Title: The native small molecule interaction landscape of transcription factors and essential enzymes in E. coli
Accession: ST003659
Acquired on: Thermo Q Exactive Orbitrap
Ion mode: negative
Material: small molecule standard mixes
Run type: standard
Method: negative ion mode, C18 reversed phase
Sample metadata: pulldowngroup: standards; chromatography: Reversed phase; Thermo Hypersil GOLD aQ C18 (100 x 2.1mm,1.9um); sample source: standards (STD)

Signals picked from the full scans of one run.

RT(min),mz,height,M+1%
8.98,733.592,1.2e5,-
8.99,381.373,2.2e5,-
8.99,882.753,1.4e5,-
8.99,324.975,1.2e5,-
9.01,792.789,1.4e5,-
9.01,682.804,1.2e5,-
9.01,505.878,1.1e5,-
9.02,633.618,2.2e5,54
9.02,572.849,1.1e5,-
9.04,289.086,1.6e5,-
9.05,442.945,1.1e5,-
9.07,431.228,1.2e5,-
9.07,444.943,1.2e5,-
9.08,328.964,1.1e5,-
9.11,844.560,1.1e5,-
9.15,493.498,1.2e5,-
9.16,459.326,1.4e5,-
9.16,850.796,1.3e5,-
9.16,552.845,1.3e5,-
9.16,749.798,1.1e5,-
9.16,823.601,1.1e5,-
9.18,375.923,1.1e5,-
9.18,436.874,1.1e5,-
9.19,804.805,1.2e5,-
9.21,516.896,1.2e5,-
9.22,360.978,1.1e5,-
9.24,387.202,1.2e5,-
9.25,753.544,1.4e5,-
9.25,894.733,1.3e5,-
9.25,650.817,1.2e5,-
9.25,537.872,1.1e5,-
9.27,399.240,1.1e5,-
9.28,572.903,1.1e5,-
9.31,442.894,1.4e5,-
9.31,166.923,1.2e5,-
9.33,489.882,1.2e5,-
9.34,339.290,1.2e5,-
9.37,207.011,1.2e5,-
9.37,612.831,1.2e5,-
9.41,322.941,1.2e5,-
9.41,894.787,1.1e5,-
9.42,576.826,1.2e5,-
9.42,408.873,1.1e5,-
9.42,755.545,1.1e5,-
9.44,704.858,1.2e5,-
9.45,316.911,1.3e5,-
9.45,554.842,1.2e5,-
9.47,791.606,1.2e5,-
9.50,609.557,6.6e5,44
9.50,599.528,1.5e5,-
9.51,395.389,2.4e5,-
9.51,435.296,1.2e5,-
9.51,850.796,1.2e5,-
9.51,444.943,1.2e5,-
9.57,605.809,1.4e5,-
9.57,688.827,1.2e5,-
9.59,682.859,1.4e5,-
9.61,894.789,1.2e5,-
9.62,492.857,1.2e5,-
9.63,790.633,1.3e5,-
9.63,506.853,1.1e5,-
9.65,791.606,1.2e5,-
9.67,217.005,1.3e5,-
9.68,792.555,1.2e5,-
9.68,767.776,1.1e5,-
9.70,689.582,1.1e5,-
9.71,633.819,1.2e5,-
9.73,316.911,1.1e5,-
9.76,271.015,1.5e5,-
9.76,782.806,1.1e5,-
9.76,686.601,1.1e5,-
9.77,435.296,1.1e5,-
9.82,751.799,1.5e5,-
9.85,894.733,1.3e5,-
